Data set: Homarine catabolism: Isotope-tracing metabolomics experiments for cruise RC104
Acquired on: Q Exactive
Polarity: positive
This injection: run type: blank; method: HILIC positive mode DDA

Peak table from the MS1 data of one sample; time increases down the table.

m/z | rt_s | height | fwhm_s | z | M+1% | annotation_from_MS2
107.9671 | 38 | 6.7e4 | 85 | - | - |
568.2964 | 76 | 4.4e4 | 21 | 1 | 25 |
243.1828 | 79 | 5.9e4 | 33 | - | - |
432.2380 | 82 | 3.7e4 | 30 | 1 | 34 |
464.2525 | 84 | 4.1e4 | 16 | 1 | 20 |
406.2104 | 85 | 5.5e4 | 12 | 1 | 15 |
384.2953 | 85 | 5.5e4 | 24 | 1 | 18 |
354.2848 | 85 | 3.9e4 | 14 | 1 | 17 | C17H40NO6+
392.1912 | 86 | 1.0e5 | 31 | 1 | 19 | C17H30NO9+
309.2269 | 88 | 7.4e4 | 27 | 1 | 18 | C15H33O6+
364.1963 | 88 | 5.1e4 | 30 | - | - |
421.2574 | 89 | 4.4e4 | 12 | - | - |
320.1701 | 91 | 9.8e5 | 27 | 1 | 15 | C14H26NO7+
296.2429 | 91 | 4.2e4 | 12 | - | - |
324.2378 | 91 | 3.7e4 | 28 | - | - |
338.1441 | 93 | 2.0e5 | 12 | 1 | 14 | C13H24NO9+
326.2533 | 93 | 5.5e4 | 28 | 1 | 18 |
366.1756 | 94 | 6.0e4 | 24 | 1 | 15 |
316.2116 | 94 | 4.5e4 | 30 | 1 | 19 |
304.1751 | 95 | 4.6e4 | 30 | - | - |
348.2014 | 95 | 3.8e4 | 33 | - | - |
287.1486 | 97 | 1.8e5 | 23 | 1 | 16 | C14H23O6+
322.1857 | 97 | 1.7e5 | 24 | 1 | 14 |
234.1334 | 97 | 1.5e5 | 22 | 1 | 10 |
251.1851 | 97 | 8.7e4 | 27 | - | - | C12H27O5+
266.1596 | 99 | 6.0e5 | 19 | 1 | 12 | C11H24NO6+
217.1069 | 99 | 3.6e5 | 24 | 1 | 10 | C10H17O5+
99.0444 | 99 | 3.3e5 | 24 | 1 | 5 |
249.1331 | 99 | 3.2e5 | 21 | 1 | 12 | C11H21O6+
350.2170 | 99 | 2.6e5 | 21 | 1 | 17 |
262.1647 | 99 | 6.0e4 | 25 | 1 | 14 |
322.1494 | 99 | 5.7e4 | 22 | - | - |
211.0964 | 99 | 4.3e4 | 24 | - | - |
350.1806 | 100 | 8.3e4 | 24 | 1 | 17 |
323.1697 | 100 | 8.0e4 | 18 | 1 | 19 |
294.1908 | 100 | 4.6e4 | 22 | - | - |
340.1963 | 100 | 4.5e4 | 24 | 1 | 19 |
324.2013 | 100 | 4.2e4 | 28 | 1 | 17 |
240.1440 | 101 | 1.9e5 | 21 | 1 | 12 |
228.1957 | 101 | 1.2e5 | 40 | 1 | 16 | C13H26NO2+
